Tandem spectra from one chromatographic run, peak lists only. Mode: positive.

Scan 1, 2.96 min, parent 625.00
[84.960 <954> 91.054 <682> 115.055 <2218> 116.059 <615> 117.058 <309> 120.081 <415> 138.056 <424> 142.065 <699> 143.073 <2724> 144.076 <424> 147.046 <303> 156.081 <346> 157.089 <1148> 158.097 <9999> 159.100 <1146> 177.055 <305> 193.051 <367> 201.047 <1120> 204.089 <300> 275.111 <627> 279.094 <1020> 303.141 <409> 319.137 <457> 333.116 <1511> 393.247 <1031> 419.152 <484> 425.142 <739> 551.195 <687>]

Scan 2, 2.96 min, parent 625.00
[84.961 <1494> 91.055 <1003> 114.092 <461> 115.054 <2141> 120.081 <593> 127.040 <491> 138.055 <598> 142.066 <702> 143.074 <2868> 144.078 <561> 157.090 <1249> 158.097 <9999> 159.100 <1246> 177.056 <528> 201.047 <1614> 213.125 <443> 216.138 <418> 275.111 <995> 279.093 <1465> 280.099 <435> 303.142 <542> 319.137 <841> 333.116 <2457> 366.201 <510> 393.248 <1598> 419.152 <739> 425.142 <1457> 551.194 <1318>]

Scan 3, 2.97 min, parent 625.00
[84.960 <2153> 91.055 <1471> 115.055 <2607> 120.081 <1106> 138.056 <827> 142.065 <962> 143.074 <2929> 144.046 <674> 147.046 <931> 157.088 <1195> 158.097 <9999> 159.101 <1544> 177.054 <757> 193.051 <832> 201.047 <2558> 213.123 <722> 275.110 <1677> 279.094 <2795> 303.141 <709> 319.137 <1312> 333.116 <4094> 366.199 <1167> 393.246 <2278> 419.152 <1209> 425.142 <2727> 525.158 <920> 551.196 <2678> 552.200 <705>]

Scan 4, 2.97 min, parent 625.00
[84.960 <2859> 91.054 <1642> 115.054 <3025> 120.081 <1373> 138.055 <1231> 142.065 <950> 143.074 <2827> 157.089 <1329> 158.097 <9999> 159.101 <1533> 169.076 <989> 177.056 <1232> 193.052 <1046> 201.048 <3300> 275.111 <2272> 279.094 <3659> 281.147 <1174> 317.121 <939> 319.136 <2065> 333.116 <5058> 334.120 <914> 366.200 <1837> 393.247 <2968> 411.127 <919> 419.152 <1046> 425.142 <3320> 551.196 <4184> 552.200 <1048>]

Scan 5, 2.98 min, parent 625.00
[84.960 <3430> 91.055 <2140> 114.091 <1111> 115.054 <3120> 120.080 <1477> 127.039 <1229> 138.055 <1736> 143.074 <3071> 157.090 <1310> 158.097 <9999> 159.101 <1701> 166.075 <1112> 169.076 <1296> 177.056 <1565> 193.051 <1295> 201.048 <4484> 213.125 <1232> 216.138 <1142> 275.110 <2844> 279.093 <4438> 281.146 <1748> 317.122 <1235> 319.137 <2668> 333.116 <7426> 366.200 <2837> 393.247 <3657> 425.141 <4582> 551.195 <5048>]

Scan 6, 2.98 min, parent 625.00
[84.960 <4047> 91.054 <2505> 114.092 <1837> 115.054 <3537> 120.081 <1885> 127.040 <1432> 138.055 <2484> 143.074 <3159> 144.047 <2157> 158.097 <9970> 169.076 <2204> 177.055 <1618> 193.050 <1503> 201.047 <4499> 213.123 <1726> 216.139 <1437> 275.111 <3960> 279.094 <5195> 281.147 <2861> 305.157 <1515> 317.121 <1587> 319.137 <3884> 333.116 <9999> 366.200 <2759> 393.246 <4150> 411.126 <1849> 425.142 <4914> 551.195 <5068>]

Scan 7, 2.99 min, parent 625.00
[84.960 <3779> 91.055 <2448> 114.092 <1527> 115.054 <3000> 138.055 <2375> 143.074 <2580> 144.047 <2863> 158.097 <8456> 159.101 <1504> 166.072 <1763> 169.077 <2190> 177.055 <1609> 193.050 <1411> 201.047 <4084> 213.124 <1684> 216.139 <1452> 275.111 <3623> 279.094 <5126> 281.148 <2815> 317.120 <1537> 319.138 <4338> 333.116 <9999> 366.200 <2585> 393.248 <3796> 411.128 <2639> 425.143 <5380> 467.209 <1576> 551.196 <3481>]

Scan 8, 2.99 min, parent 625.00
[84.960 <4004> 91.054 <1985> 114.092 <1579> 115.054 <2724> 138.055 <2470> 143.072 <2123> 144.045 <2514> 158.097 <7197> 166.074 <1935> 167.075 <2261> 169.076 <2087> 188.094 <1656> 193.050 <1598> 201.048 <4792> 213.125 <1970> 275.111 <3728> 279.094 <5048> 281.148 <2202> 305.159 <2016> 317.121 <1648> 319.138 <4265> 333.116 <9999> 366.200 <2595> 393.246 <3833> 411.127 <3249> 425.142 <5082> 467.204 <1916> 551.195 <3066>]

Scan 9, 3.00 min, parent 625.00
[84.961 <4223> 91.055 <2295> 115.054 <2553> 138.055 <2204> 143.074 <2544> 144.046 <1970> 158.097 <7084> 159.101 <1683> 166.072 <2224> 167.075 <1739> 169.077 <1931> 177.055 <1808> 188.095 <1924> 193.051 <1783> 201.047 <5219> 213.124 <2132> 216.140 <2108> 275.110 <3725> 279.094 <5722> 305.157 <2213> 317.121 <1625> 319.137 <5219> 333.116 <9999> 366.201 <2290> 393.246 <4167> 411.128 <3545> 425.142 <5541> 551.197 <2790>]

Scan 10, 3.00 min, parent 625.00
[84.960 <4953> 91.055 <3049> 115.055 <3091> 120.081 <2123> 138.056 <2462> 143.074 <2519> 158.096 <8280> 159.102 <2157> 166.072 <3984> 167.077 <2839> 177.056 <2297> 193.050 <2101> 201.047 <6860> 213.123 <2392> 216.138 <2715> 275.111 <3764> 279.093 <7148> 305.157 <3071> 317.120 <2187> 319.137 <6894> 333.116 <9999> 390.228 <2627> 393.247 <5639> 411.126 <2654> 415.135 <2010> 425.142 <6127> 445.170 <2734> 551.195 <2961>]

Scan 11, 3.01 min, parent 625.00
[84.960 <6039> 91.054 <3562> 104.050 <2541> 115.054 <3718> 120.082 <2680> 138.055 <3049> 143.074 <3444> 158.097 <9403> 166.073 <8842> 167.079 <5414> 177.056 <2607> 201.048 <7382> 213.124 <3564> 216.140 <3112> 275.111 <3991> 279.094 <8832> 305.158 <5009> 315.134 <2494> 317.124 <3383> 319.137 <9999> 326.122 <2885> 333.117 <9442> 390.227 <3840> 393.247 <7743> 415.138 <4934> 425.143 <7514> 445.172 <5517> 551.196 <4218>]

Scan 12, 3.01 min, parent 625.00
[84.960 <4970> 91.055 <2873> 104.050 <2384> 115.055 <3174> 120.081 <2336> 147.051 <3427> 158.098 <6747> 166.073 <9999> 167.079 <5532> 177.056 <2593> 188.094 <2315> 193.050 <2301> 195.074 <2325> 201.046 <5473> 213.124 <2712> 275.112 <2905> 279.093 <6410> 301.081 <2293> 305.157 <4841> 317.121 <2627> 319.137 <9252> 333.117 <7050> 390.227 <3745> 393.247 <6967> 415.135 <4030> 425.144 <6240> 445.171 <6074> 551.198 <3474>]

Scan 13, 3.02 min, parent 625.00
[77.039 <1930> 84.960 <4975> 91.054 <2612> 104.051 <2734> 115.055 <2273> 138.055 <2656> 147.056 <1943> 158.097 <5449> 166.073 <8671> 167.079 <5214> 177.055 <2114> 188.094 <2915> 193.050 <1996> 195.075 <2189> 201.048 <5205> 213.124 <1972> 275.111 <2481> 279.094 <6415> 305.158 <5551> 317.122 <2866> 319.137 <9999> 333.115 <4985> 390.228 <2403> 393.247 <7826> 415.135 <3989> 425.142 <5141> 445.170 <5771> 551.196 <3354>]

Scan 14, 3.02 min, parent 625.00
[84.960 <4282> 91.054 <2531> 104.050 <2431> 115.055 <2527> 127.039 <1844> 138.056 <2983> 147.045 <1820> 158.097 <4436> 166.073 <5922> 167.079 <3750> 177.056 <2245> 188.094 <3354> 193.050 <1871> 201.048 <5043> 213.124 <2292> 261.131 <2082> 275.111 <2112> 279.094 <5937> 305.157 <6752> 317.123 <3000> 319.137 <9999> 333.116 <4450> 393.247 <7343> 394.249 <1817> 415.134 <3132> 425.142 <4577> 445.169 <3720> 551.195 <3112>]

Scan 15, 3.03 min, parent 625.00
[84.960 <4870> 91.054 <2536> 104.050 <2221> 115.055 <2727> 138.056 <4314> 147.091 <2292> 158.097 <4397> 166.073 <3867> 167.078 <2761> 177.056 <2367> 188.093 <3547> 193.050 <2322> 201.048 <5903> 204.086 <1936> 213.124 <1998> 249.158 <2247> 261.131 <2106> 275.111 <2352> 279.094 <7060> 305.158 <9999> 317.121 <3686> 319.137 <9770> 333.116 <4624> 393.247 <8168> 394.249 <1847> 425.143 <4541> 445.172 <2541> 551.195 <3681>]

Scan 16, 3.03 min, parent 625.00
[84.960 <4370> 91.055 <2386> 100.112 <1731> 115.054 <2534> 120.082 <1695> 138.055 <3994> 147.046 <1847> 147.093 <1904> 158.097 <3479> 166.074 <1711> 167.077 <1852> 177.055 <1927> 188.094 <2362> 193.050 <2167> 201.047 <5722> 213.125 <2351> 249.158 <1977> 261.130 <1892> 275.111 <1904> 279.094 <7089> 305.158 <9999> 317.121 <5004> 319.136 <9765> 333.116 <3567> 393.246 <7992> 394.248 <2090> 425.142 <3601> 551.196 <4636>]

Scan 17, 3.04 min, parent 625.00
[77.040 <1391> 84.960 <3303> 91.055 <1830> 100.113 <1410> 112.113 <1146> 115.055 <1587> 138.056 <3039> 147.092 <1634> 158.097 <2810> 177.056 <1640> 188.094 <1199> 193.050 <1794> 201.048 <3928> 213.125 <1855> 249.159 <1481> 261.132 <1587> 275.111 <1350> 279.094 <4287> 305.158 <9999> 306.162 <1218> 317.122 <3928> 319.137 <7792> 333.117 <2414> 393.247 <6991> 394.252 <1457> 425.143 <2754> 491.139 <1516> 551.196 <4526>]

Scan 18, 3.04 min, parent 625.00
[77.039 <1033> 84.960 <2541> 91.055 <1164> 100.113 <1063> 115.054 <1310> 120.081 <1032> 130.050 <1038> 138.055 <1520> 147.092 <1017> 158.097 <1914> 177.055 <1406> 193.051 <1733> 201.047 <2629> 213.124 <1247> 249.158 <1086> 275.112 <1340> 279.093 <3208> 305.158 <9999> 306.162 <1244> 317.121 <2954> 319.136 <6606> 333.115 <1836> 393.246 <5703> 394.249 <1141> 425.144 <2412> 491.138 <1339> 509.130 <1060> 551.195 <3718>]

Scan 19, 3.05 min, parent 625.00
[77.039 <1019> 84.960 <2114> 91.055 <1188> 100.113 <943> 115.055 <1046> 130.051 <1084> 138.056 <997> 147.046 <967> 147.093 <1103> 158.098 <1734> 177.055 <1149> 193.050 <1395> 201.048 <2678> 213.124 <1063> 249.158 <1141> 275.110 <1040> 279.094 <2873> 305.158 <9999> 306.162 <1432> 317.121 <1849> 319.137 <6982> 320.141 <976> 333.117 <1734> 393.246 <4543> 394.249 <997> 425.142 <2030> 491.138 <891> 551.195 <2322>]

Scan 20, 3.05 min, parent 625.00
[77.039 <983> 84.960 <1806> 91.055 <1008> 100.113 <918> 115.055 <917> 120.081 <795> 130.049 <866> 147.045 <791> 147.092 <1280> 158.097 <1273> 177.055 <1042> 193.051 <1324> 201.048 <1933> 213.124 <1011> 249.158 <841> 261.132 <879> 275.110 <826> 279.094 <2448> 305.158 <9999> 306.162 <1291> 317.121 <1266> 319.137 <6230> 320.140 <810> 333.117 <1338> 393.248 <3925> 394.248 <815> 425.143 <1654> 551.196 <1717>]

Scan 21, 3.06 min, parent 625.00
[77.039 <832> 84.960 <1750> 91.055 <846> 100.113 <947> 115.054 <769> 120.082 <757> 130.049 <804> 133.030 <734> 147.047 <754> 147.093 <1662> 158.098 <1107> 177.056 <1013> 193.051 <1271> 201.048 <1766> 213.124 <886> 249.158 <889> 261.133 <785> 275.111 <770> 279.094 <2158> 305.158 <9999> 306.162 <1267> 317.122 <763> 319.138 <4294> 333.117 <1350> 393.247 <3134> 419.153 <663> 425.143 <1321> 551.197 <1307>]

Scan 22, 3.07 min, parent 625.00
[77.039 <888> 84.960 <1321> 91.054 <842> 100.113 <822> 115.054 <627> 120.082 <629> 130.050 <658> 147.044 <644> 147.092 <1435> 158.097 <820> 177.054 <734> 193.051 <1150> 201.047 <1590> 213.124 <790> 249.157 <920> 261.132 <632> 275.112 <663> 279.093 <1903> 305.158 <9999> 306.161 <1487> 317.121 <612> 319.137 <3340> 333.116 <1257> 393.248 <2575> 419.151 <616> 425.144 <1327> 465.137 <594> 551.196 <1424>]

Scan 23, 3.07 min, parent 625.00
[77.039 <644> 84.960 <1400> 91.055 <696> 100.113 <927> 115.054 <760> 120.081 <518> 130.051 <687> 130.159 <514> 133.030 <614> 147.045 <763> 147.092 <951> 158.097 <760> 177.056 <649> 193.050 <1147> 201.047 <1360> 213.124 <712> 249.159 <1045> 261.131 <507> 275.111 <634> 279.094 <1857> 305.158 <9999> 306.161 <1169> 317.122 <474> 319.137 <2275> 333.116 <1249> 393.247 <2368> 425.143 <1221> 551.196 <1828>]

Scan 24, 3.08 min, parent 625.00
[77.039 <674> 84.960 <1149> 91.054 <671> 100.112 <765> 115.054 <517> 120.082 <579> 130.051 <684> 130.160 <512> 133.029 <713> 147.045 <583> 147.092 <568> 158.097 <607> 177.056 <526> 193.051 <1279> 201.048 <1254> 213.123 <674> 249.158 <771> 275.111 <507> 279.094 <1437> 305.158 <9999> 306.162 <1242> 319.137 <2051> 333.117 <1338> 393.248 <1937> 425.143 <1158> 451.125 <493> 551.195 <2522> 552.197 <564>]

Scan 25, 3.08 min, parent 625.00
[77.039 <681> 84.960 <1049> 91.054 <617> 100.113 <691> 112.113 <435> 115.054 <453> 130.051 <746> 130.159 <561> 133.029 <752> 147.045 <578> 158.098 <576> 177.055 <482> 178.025 <424> 193.050 <1254> 201.047 <1229> 213.123 <623> 249.157 <557> 261.132 <572> 275.110 <673> 279.093 <1590> 305.158 <9999> 306.163 <1256> 319.137 <1692> 333.117 <1666> 393.247 <1803> 425.143 <1176> 551.195 <2737> 552.199 <604>]

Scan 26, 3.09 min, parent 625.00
[77.039 <713> 84.045 <461> 84.960 <1011> 91.054 <687> 100.112 <696> 115.054 <464> 130.050 <925> 130.160 <523> 133.029 <809> 147.045 <561> 158.097 <561> 178.028 <511> 193.050 <1603> 201.048 <1315> 212.129 <471> 213.124 <699> 261.131 <470> 275.110 <676> 279.093 <1518> 305.158 <9999> 306.161 <1193> 319.137 <1793> 333.116 <1993> 393.247 <1863> 394.249 <489> 425.142 <1160> 551.195 <2027> 552.196 <476>]

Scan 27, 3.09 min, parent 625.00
[77.039 <655> 84.045 <543> 84.960 <1046> 91.055 <589> 100.113 <632> 115.055 <538> 130.050 <856> 130.160 <578> 133.029 <895> 147.045 <536> 158.096 <447> 177.055 <469> 178.026 <576> 193.050 <1787> 201.047 <1348> 212.128 <433> 213.125 <687> 261.131 <480> 275.111 <719> 279.093 <1478> 305.158 <9999> 306.162 <1269> 317.122 <667> 319.138 <1882> 333.116 <1929> 393.248 <2018> 425.143 <1016> 551.196 <1073>]

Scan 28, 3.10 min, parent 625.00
[77.039 <553> 84.045 <525> 84.960 <878> 91.054 <637> 100.113 <522> 115.055 <480> 130.051 <961> 130.159 <452> 133.029 <861> 138.066 <517> 147.044 <487> 158.097 <446> 177.055 <443> 178.027 <520> 193.049 <1557> 201.048 <1153> 213.124 <633> 261.133 <575> 275.111 <1031> 279.094 <1393> 305.158 <9999> 306.161 <1286> 317.122 <837> 319.137 <2064> 333.116 <2318> 393.247 <2023> 425.143 <1387> 551.196 <520>]

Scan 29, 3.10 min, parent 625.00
[77.039 <722> 84.960 <923> 91.054 <631> 112.112 <415> 115.054 <444> 120.081 <403> 130.050 <649> 130.160 <543> 133.029 <750> 138.065 <858> 147.045 <493> 158.097 <521> 177.054 <409> 193.051 <1462> 201.047 <1039> 213.124 <649> 261.131 <445> 275.111 <1207> 279.093 <1225> 305.158 <9999> 306.162 <1350> 317.121 <698> 319.137 <2065> 333.116 <3022> 334.120 <412> 393.247 <2055> 394.250 <404> 425.142 <1649>]

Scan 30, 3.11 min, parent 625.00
[77.039 <667> 84.960 <871> 91.055 <716> 115.054 <451> 120.081 <444> 133.029 <779> 138.065 <1027> 147.045 <497> 158.097 <447> 177.055 <500> 178.026 <522> 193.050 <1579> 195.088 <633> 201.046 <1005> 213.125 <586> 261.131 <559> 275.111 <1916> 279.094 <1374> 305.158 <9999> 306.161 <1338> 317.121 <519> 319.137 <1935> 333.116 <4699> 334.119 <583> 393.247 <2303> 394.249 <473> 425.142 <1561> 509.126 <521>]

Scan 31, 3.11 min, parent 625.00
[77.039 <675> 84.960 <749> 91.054 <546> 103.041 <410> 115.054 <476> 130.159 <428> 133.029 <876> 138.066 <1047> 147.045 <391> 177.055 <430> 178.027 <500> 193.050 <1559> 195.088 <509> 201.048 <924> 213.123 <571> 261.130 <490> 275.111 <2888> 279.093 <1227> 305.158 <9999> 306.162 <1241> 319.137 <1772> 321.129 <378> 333.116 <7089> 334.120 <950> 393.248 <2215> 394.250 <452> 425.143 <1300> 509.128 <725>]

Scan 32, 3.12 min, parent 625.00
[77.039 <678> 84.960 <665> 91.055 <532> 103.040 <423> 115.054 <426> 130.159 <404> 133.029 <853> 138.066 <1070> 147.045 <392> 158.096 <393> 177.055 <412> 178.027 <539> 193.050 <1509> 195.088 <470> 201.048 <994> 213.123 <586> 261.131 <552> 275.111 <3152> 279.094 <1196> 305.158 <9999> 306.161 <1289> 319.138 <2058> 333.116 <7690> 334.120 <962> 393.247 <2293> 394.250 <425> 425.142 <1036> 509.128 <584>]

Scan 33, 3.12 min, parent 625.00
[77.039 <568> 84.960 <648> 91.055 <504> 103.040 <385> 115.055 <468> 120.082 <362> 130.159 <550> 133.029 <768> 138.066 <976> 158.097 <368> 178.027 <465> 193.050 <1366> 195.088 <492> 201.048 <966> 213.125 <583> 261.131 <722> 275.111 <2206> 279.094 <1039> 305.158 <9999> 306.161 <1147> 319.138 <2707> 321.131 <431> 333.116 <5898> 334.120 <732> 393.248 <2068> 394.251 <444> 425.142 <810> 509.129 <371>]

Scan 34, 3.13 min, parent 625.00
[77.039 <610> 84.960 <669> 91.055 <550> 114.091 <387> 115.054 <418> 130.160 <763> 133.029 <841> 138.066 <967> 147.046 <431> 158.097 <413> 178.026 <454> 182.084 <375> 193.050 <1634> 195.088 <491> 201.047 <857> 213.123 <474> 261.132 <1066> 275.111 <1316> 279.093 <1059> 305.158 <9999> 306.162 <1278> 319.137 <4301> 320.141 <556> 333.116 <3535> 334.121 <414> 393.248 <2265> 394.250 <408> 425.142 <828>]

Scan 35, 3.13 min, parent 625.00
[77.039 <543> 84.960 <523> 91.055 <517> 114.092 <407> 115.053 <410> 130.159 <1043> 133.029 <1159> 138.066 <881> 177.055 <407> 178.027 <684> 182.085 <543> 183.093 <428> 193.050 <1891> 195.088 <492> 201.047 <889> 213.123 <456> 261.132 <1366> 275.110 <632> 279.094 <1067> 296.160 <398> 305.158 <9999> 306.161 <1278> 319.137 <5000> 320.141 <640> 333.117 <1656> 393.247 <2308> 394.251 <453> 425.143 <858>]

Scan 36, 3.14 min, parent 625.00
[77.039 <330> 84.960 <430> 91.055 <386> 114.092 <406> 115.055 <355> 130.160 <826> 133.029 <1081> 137.060 <333> 138.066 <720> 147.045 <329> 177.055 <416> 178.027 <707> 182.084 <418> 183.092 <466> 193.050 <1838> 195.088 <387> 201.047 <869> 261.132 <862> 279.093 <865> 296.162 <407> 305.158 <9999> 306.161 <1242> 319.137 <3139> 320.140 <414> 333.116 <517> 393.248 <2174> 394.250 <441> 425.143 <701>]

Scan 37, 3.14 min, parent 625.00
[84.960 <336> 91.055 <263> 114.092 <340> 115.054 <240> 130.160 <402> 133.029 <748> 138.066 <547> 145.029 <246> 162.101 <230> 177.054 <320> 178.027 <438> 182.084 <242> 183.091 <286> 193.050 <1174> 195.087 <284> 201.047 <531> 213.124 <274> 261.131 <323> 279.093 <547> 296.161 <420> 305.158 <9999> 305.335 <301> 306.162 <1318> 319.137 <1249> 321.129 <267> 393.247 <2210> 394.251 <424> 425.143 <474>]

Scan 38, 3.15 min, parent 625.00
[84.960 <227> 89.060 <246> 91.054 <210> 114.092 <301> 133.029 <389> 138.066 <587> 162.102 <272> 177.055 <212> 178.026 <237> 183.092 <252> 193.051 <694> 195.088 <273> 201.048 <428> 279.093 <418> 296.161 <534> 305.158 <9999> 305.335 <336> 306.161 <1316> 307.163 <204> 319.137 <525> 321.128 <322> 393.248 <2298> 394.250 <477> 425.143 <322>]

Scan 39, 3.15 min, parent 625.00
[84.960 <302> 89.060 <219> 91.055 <237> 114.092 <212> 115.054 <221> 133.029 <240> 138.066 <767> 162.103 <404> 177.054 <201> 183.090 <232> 193.050 <426> 195.088 <388> 201.047 <411> 279.094 <426> 296.161 <837> 305.158 <9999> 305.335 <331> 306.162 <1244> 319.136 <222> 321.128 <294> 393.247 <2610> 394.251 <473> 425.143 <291>]

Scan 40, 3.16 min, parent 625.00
[84.960 <532> 89.060 <218> 91.054 <357> 110.072 <299> 114.092 <311> 115.054 <300> 120.081 <227> 138.066 <1102> 147.045 <276> 158.098 <242> 162.103 <802> 177.053 <344> 183.093 <413> 193.050 <325> 195.088 <613> 201.047 <613> 213.123 <287> 279.093 <652> 296.161 <1841> 297.165 <287> 305.158 <9999> 305.335 <273> 306.161 <1263> 321.127 <366> 393.248 <3718> 394.250 <710> 425.142 <424>]

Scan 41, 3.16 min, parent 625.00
[77.039 <452> 84.960 <1083> 91.055 <814> 110.070 <401> 114.092 <647> 115.054 <680> 120.081 <688> 127.041 <384> 138.066 <1808> 147.046 <597> 150.078 <524> 162.103 <2514> 177.054 <681> 183.093 <929> 195.087 <930> 201.048 <1296> 213.124 <560> 227.175 <512> 259.083 <388> 279.093 <1327> 296.161 <5136> 297.165 <967> 305.158 <9999> 306.162 <1279> 321.127 <415> 393.248 <9335> 394.250 <1874> 425.143 <848>]

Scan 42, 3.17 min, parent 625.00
[84.960 <839> 91.054 <625> 112.113 <296> 114.092 <567> 115.054 <528> 120.081 <429> 121.065 <319> 127.073 <294> 138.066 <807> 147.045 <449> 150.080 <339> 162.103 <2159> 177.053 <576> 183.092 <768> 195.088 <383> 201.048 <1009> 213.124 <468> 227.177 <614> 279.094 <1114> 296.161 <4560> 297.164 <795> 305.158 <2912> 306.162 <330> 393.248 <9999> 394.251 <1965> 409.220 <444> 425.143 <662> 519.169 <297>]

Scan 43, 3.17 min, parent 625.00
[84.960 <762> 91.054 <603> 114.092 <556> 115.054 <533> 120.081 <397> 127.073 <271> 138.066 <278> 147.045 <388> 162.103 <2235> 163.108 <290> 177.054 <584> 183.093 <785> 188.083 <267> 201.047 <1012> 213.123 <366> 227.176 <638> 245.136 <309> 259.084 <346> 275.146 <283> 279.094 <979> 296.161 <4751> 297.162 <632> 305.159 <911> 393.248 <9999> 394.250 <1999> 409.220 <381> 425.143 <753> 519.169 <271>]

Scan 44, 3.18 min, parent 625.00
[84.960 <1027> 91.055 <807> 114.092 <657> 115.055 <615> 120.081 <535> 127.073 <398> 128.067 <406> 147.044 <515> 162.103 <2986> 167.060 <608> 177.054 <607> 183.092 <1035> 188.082 <429> 201.048 <1293> 213.124 <471> 214.062 <401> 227.175 <669> 245.136 <481> 259.081 <425> 275.145 <427> 279.094 <1416> 296.161 <6791> 297.165 <1153> 305.158 <495> 393.248 <9999> 394.250 <1947> 425.142 <971> 519.170 <460>]

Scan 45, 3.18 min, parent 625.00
[84.960 <1451> 91.054 <1075> 114.092 <721> 115.054 <944> 120.081 <705> 121.066 <496> 128.064 <496> 147.045 <826> 147.080 <488> 156.081 <525> 162.103 <4314> 167.062 <1142> 177.054 <783> 183.092 <1348> 188.082 <544> 201.046 <1562> 213.125 <751> 214.063 <568> 227.177 <560> 259.084 <711> 275.147 <701> 279.093 <1515> 296.161 <9999> 297.164 <1683> 393.248 <7797> 394.250 <1433> 425.144 <1404> 519.171 <619>]

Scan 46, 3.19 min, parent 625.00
[84.960 <1245> 91.055 <1024> 115.054 <754> 120.081 <685> 121.066 <605> 143.080 <475> 147.045 <843> 147.080 <539> 156.082 <459> 162.103 <4663> 167.063 <1793> 168.066 <489> 177.056 <547> 183.092 <1357> 188.082 <483> 201.047 <1774> 213.124 <632> 214.062 <601> 259.082 <584> 275.147 <795> 279.093 <1659> 296.161 <9999> 297.165 <1675> 393.248 <3608> 394.249 <673> 425.142 <1434> 438.083 <537> 519.169 <633>]

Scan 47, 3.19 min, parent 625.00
[84.960 <1205> 91.055 <1008> 115.055 <936> 120.081 <667> 121.065 <506> 140.049 <702> 147.045 <796> 147.081 <532> 162.103 <4531> 163.107 <509> 167.062 <2025> 168.067 <480> 169.076 <461> 177.056 <547> 183.092 <1165> 188.082 <592> 201.047 <1527> 213.124 <496> 214.061 <593> 259.084 <738> 275.148 <895> 279.093 <1328> 296.161 <9999> 297.165 <1666> 393.248 <1671> 425.143 <1533> 438.084 <577> 519.169 <544>]

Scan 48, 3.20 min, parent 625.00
[84.960 <1183> 91.054 <1029> 112.113 <543> 115.054 <1017> 120.081 <611> 121.064 <484> 140.051 <910> 147.044 <820> 162.103 <4521> 163.107 <491> 167.062 <2612> 168.065 <499> 169.077 <696> 177.055 <473> 183.092 <1648> 188.082 <657> 201.047 <1647> 213.123 <632> 214.062 <596> 259.084 <794> 275.148 <1103> 279.094 <1722> 296.162 <9999> 297.165 <1664> 375.128 <558> 393.248 <1123> 425.142 <1706> 519.168 <738>]

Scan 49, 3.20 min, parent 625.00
[84.960 <1344> 91.054 <1027> 112.112 <544> 115.054 <1288> 120.081 <709> 121.066 <610> 140.050 <936> 147.045 <712> 162.103 <4975> 167.062 <3210> 168.066 <712> 169.077 <1163> 177.055 <589> 183.092 <2419> 188.082 <637> 201.047 <1603> 213.123 <591> 214.063 <635> 259.084 <924> 275.147 <1415> 279.095 <1699> 296.161 <9999> 297.164 <1765> 375.127 <723> 380.215 <568> 393.248 <1025> 425.143 <2261> 519.169 <742>]

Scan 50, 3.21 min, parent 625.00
[84.960 <1031> 91.054 <997> 115.054 <1291> 120.081 <541> 121.066 <565> 140.050 <825> 147.045 <575> 162.103 <4272> 163.106 <533> 167.062 <2949> 168.065 <600> 169.077 <1328> 177.054 <548> 183.092 <2761> 188.082 <523> 201.048 <1308> 213.124 <537> 214.062 <510> 259.084 <656> 275.147 <1150> 279.093 <1321> 296.161 <9999> 297.164 <1492> 380.214 <541> 389.142 <511> 393.248 <750> 425.143 <2296> 519.168 <828>]

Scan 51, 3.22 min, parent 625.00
[84.960 <770> 91.055 <663> 115.054 <981> 140.051 <644> 147.045 <408> 147.080 <417> 162.103 <4619> 163.105 <502> 167.061 <2009> 168.066 <503> 169.076 <1183> 177.055 <383> 183.092 <1731> 188.082 <453> 201.048 <852> 213.124 <439> 214.062 <456> 259.083 <490> 275.148 <767> 279.094 <864> 296.161 <9999> 297.164 <1623> 380.216 <464> 389.145 <452> 393.248 <482> 425.143 <1666> 455.116 <386> 519.168 <707>]

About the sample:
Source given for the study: cover crops
Study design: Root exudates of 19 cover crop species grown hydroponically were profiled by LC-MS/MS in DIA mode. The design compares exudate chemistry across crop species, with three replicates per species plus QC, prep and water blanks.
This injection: method: UPLC T3 column, positive mode, Q-TOF DIA; setting: hydroponic; material: root exudate
Dataset: CoverCrop RootExudates LCMS/MS DIA
